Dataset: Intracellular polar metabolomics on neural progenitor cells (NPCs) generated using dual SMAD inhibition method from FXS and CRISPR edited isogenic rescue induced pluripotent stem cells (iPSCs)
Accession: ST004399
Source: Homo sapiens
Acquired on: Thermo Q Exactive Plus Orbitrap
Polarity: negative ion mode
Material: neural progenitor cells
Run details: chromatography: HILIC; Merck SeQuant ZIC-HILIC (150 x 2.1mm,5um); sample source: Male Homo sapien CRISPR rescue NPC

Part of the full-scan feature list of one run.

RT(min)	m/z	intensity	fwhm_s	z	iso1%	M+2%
9.88	214.073	1.9e5	7	-	-	-
9.88	123.019	1.7e5	13	-	-	-
9.88	225.089	1.5e5	7	-	-	-
9.88	111.055	1.4e5	7	-	-	-
9.88	228.089	1.4e5	7	-	-	-
9.88	164.082	1.2e5	7	-	-	-
9.88	162.077	1.2e5	4	-	-	-
9.88	176.057	1.2e5	13	-	-	-
9.88	199.061	8.8e4	13	-	-	-
9.88	102.026	8.7e4	46	-	-	-
9.88	141.066	8.4e4	16	-	-	-
9.88	229.084	8.0e4	4	-	-	-
9.88	137.071	7.8e4	7	-	-	-
9.88	232.084	7.7e4	7	-	-	-
9.88	253.084	7.6e4	6	-	-	-
9.88	154.086	7.5e4	6	-	-	-
9.89	346.948	2.9e5	11	-	-	-
9.89	519.191	8.3e4	13	1	29	-
9.93	135.034	1.2e5	7	-	-	-
9.93	182.996	1.0e5	20	-	-	-
9.93	256.952	9.2e4	17	-	-	-
9.93	163.049	8.6e4	10	-	-	-
9.93	82.945	7.3e4	17	-	-	-
9.93	282.020	4.2e5	10	2	20	-
9.95	74.992	6.2e5	14	-	-	-
9.95	546.504	2.9e5	7	2	49	-
9.95	723.913	1.4e5	16	-	-	-
9.95	104.034	1.0e5	13	-	-	-
9.95	286.478	9.0e4	8	-	-	-
9.95	390.955	7.4e4	10	-	-	-
9.98	264.474	6.1e5	10	-	-	-
9.98	323.029	2.3e5	10	1	11	-
9.98	134.041	1.6e5	7	-	-	-
9.98	158.925	1.2e5	6	-	-	-
9.98	623.946	9.1e4	13	-	-	-
9.98	392.904	4.1e5	11	1	20	16
9.98	643.026	2.5e5	9	1	24	-
9.98	565.956	2.2e5	11	1	19	-
9.98	576.946	1.8e5	9	2	57	-
9.98	312.464	1.6e5	14	2	23	-
